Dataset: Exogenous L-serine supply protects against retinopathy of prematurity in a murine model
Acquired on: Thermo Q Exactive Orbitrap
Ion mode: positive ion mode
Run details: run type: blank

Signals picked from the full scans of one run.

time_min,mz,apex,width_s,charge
11.07,140.0340,7.1e3,10,-
11.07,168.0289,6.9e3,12,-
11.07,177.1269,6.6e3,227,-
11.10,146.9477,1.6e4,19,-
11.10,160.0965,5.8e3,18,-
11.12,144.9503,3.5e4,19,-
11.12,257.1852,2.8e4,15,-
11.12,283.0443,1.1e4,170,-
11.12,216.0348,6.5e3,72,-
11.14,245.0235,2.5e4,203,-
11.14,242.9721,2.2e4,198,-
11.14,264.9539,8.0e3,55,-
11.14,721.6438,6.8e3,87,-
11.14,278.0921,6.2e3,22,-
11.14,225.1954,5.5e3,27,-
11.17,278.9023,1.9e4,196,-
11.17,162.9287,1.2e4,79,-
11.17,253.9452,1.2e4,138,-
11.17,300.8843,7.3e3,126,-
11.19,195.0024,7.4e3,16,-
11.21,89.0553,1.5e4,10,-
11.21,136.0634,1.3e4,8,-
11.21,192.0237,1.1e4,19,-
11.21,241.0309,1.1e4,112,-
11.21,323.0006,1.0e4,86,-
11.21,173.0206,7.5e3,5,-
11.21,347.1441,5.9e3,22,-
11.21,265.0027,5.8e3,22,-
11.21,177.0573,5.8e3,14,-
11.21,198.9429,5.6e3,16,-
11.23,145.0132,3.4e4,33,-
11.23,293.0624,9.4e3,47,-
11.23,111.1170,7.2e3,181,-
11.23,123.0802,5.8e3,11,-
11.23,184.1803,5.6e3,16,-
11.26,73.0766,2.3e4,7,-
11.26,140.9588,1.3e4,207,-
11.28,112.0952,5.6e3,22,-
11.30,139.0550,2.4e4,22,-
11.30,126.0219,2.1e4,15,-
